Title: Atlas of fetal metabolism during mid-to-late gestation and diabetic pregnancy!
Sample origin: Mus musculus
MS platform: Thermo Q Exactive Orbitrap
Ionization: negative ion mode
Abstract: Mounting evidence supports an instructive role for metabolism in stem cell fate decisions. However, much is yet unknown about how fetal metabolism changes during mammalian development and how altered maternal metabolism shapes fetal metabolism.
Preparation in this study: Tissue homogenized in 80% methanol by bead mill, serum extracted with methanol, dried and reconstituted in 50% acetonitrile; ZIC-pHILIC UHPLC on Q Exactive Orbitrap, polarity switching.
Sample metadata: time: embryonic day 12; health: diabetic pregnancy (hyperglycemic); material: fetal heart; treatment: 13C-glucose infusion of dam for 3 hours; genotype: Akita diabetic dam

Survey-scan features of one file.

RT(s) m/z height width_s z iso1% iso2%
659 226.107 1.3e4 360 - - -
659 154.964 1.3e4 27 - - -
659 231.914 1.2e4 95 - - -
659 330.879 1.2e4 85 - - -
659 198.916 1.1e4 72 - - -
659 346.843 1.1e4 38 - - -
659 166.047 8.5e3 58 - - -
662 183.003 1.7e5 21 - - -
662 139.013 1.5e5 21 - - -
662 173.956 3.0e4 88 - - -
662 176.941 2.4e4 99 - - -
662 258.890 2.4e4 99 - - -
662 196.927 2.2e4 99 - - -
662 330.038 1.2e4 102 - - -
662 266.037 1.2e4 96 - - -
662 355.999 1.2e4 89 - - -
662 236.920 1.1e4 92 - - -
662 121.064 9.0e3 72 - - -
662 146.986 8.9e3 72 - - -
666 304.077 5.5e4 17 - - -
666 192.918 3.9e4 106 - - -
666 189.123 2.3e4 24 - - -
666 235.952 2.0e4 69 - - -
666 260.891 2.0e4 88 - - -
666 128.070 1.6e4 48 - - -
666 326.059 1.4e4 14 - - -
666 158.974 1.2e4 92 - - -
666 284.047 1.2e4 92 - - -
666 199.096 1.2e4 390 - - -
666 166.060 1.1e4 81 - - -
666 300.883 1.1e4 31 - - -
666 386.180 9.5e3 72 - - -
666 220.898 9.3e3 65 - - -
666 146.964 8.8e3 28 - - -
669 158.942 1.1e5 106 - - -
669 183.027 6.9e4 21 - - -
669 304.059 4.5e4 21 - - -
669 154.946 3.7e4 99 - - -
669 174.916 1.8e4 106 - - -
669 205.049 1.0e4 21 - - -
669 95.984 9.6e3 65 - - -
669 142.961 8.8e3 45 - - -
669 400.866 8.3e3 28 - - -
673 131.081 1.6e5 24 1 7 -
673 182.987 7.9e4 28 - - -
673 94.991 7.3e4 38 - - -
673 171.074 1.9e4 28 - - -
673 161.092 1.4e4 17 - - -
673 215.064 1.4e4 17 - - -
673 305.046 1.0e4 14 - - -
673 371.964 1.0e4 78 - - -
673 96.983 1.0e4 31 - - -
673 126.029 9.8e3 31 - - -
676 422.086 6.8e4 21 1 17 -
676 244.904 3.5e4 99 - - -
676 215.046 2.8e4 438 - - -
676 198.014 1.8e4 17 - - -
676 444.067 1.7e4 14 - - -
676 481.975 1.2e4 34 - - -
676 312.913 1.2e4 92 - - -
676 120.044 8.6e3 65 - - -
680 161.007 8.7e4 17 - - -
680 174.953 2.2e4 88 - - -
680 251.040 2.0e4 34 - - -
683 182.897 5.5e4 42 - - -
683 264.907 3.5e4 95 - - -
683 223.023 2.9e4 17 - - -
683 184.892 1.9e4 76 - - -
683 241.869 1.8e4 24 - - -
683 187.059 9.6e3 79 - - -
683 197.008 9.4e3 14 - - -
683 264.854 8.9e3 14 - - -
683 207.049 8.9e3 109 - - -
683 411.088 8.9e3 65 - - -
683 168.057 8.3e3 62 - - -
687 239.870 1.6e5 27 - - -
687 242.872 1.5e5 27 - - -
687 236.869 1.5e5 27 - - -
687 162.892 1.1e5 27 - - -
687 159.892 6.8e4 27 - - -
687 160.891 6.6e4 27 - - -
687 156.893 5.8e4 27 - - -
687 163.997 5.0e4 24 - - -
687 164.894 4.6e4 21 - - -
687 161.892 4.6e4 24 - - -
687 294.902 3.8e4 96 - - -
687 158.891 3.8e4 24 - - -
687 262.852 2.7e4 27 - - -
687 318.847 2.5e4 30 - - -
687 316.846 2.2e4 30 - - -
687 260.851 2.0e4 21 - - -
687 315.847 1.8e4 24 - - -
687 256.853 1.6e4 17 - - -
687 259.852 1.5e4 21 - - -
687 235.870 1.4e4 21 - - -
687 240.142 1.2e4 445 - - -
687 317.847 1.1e4 17 - - -
687 258.851 1.1e4 17 - - -
687 261.852 9.6e3 17 - - -
687 262.144 9.4e3 92 - - -
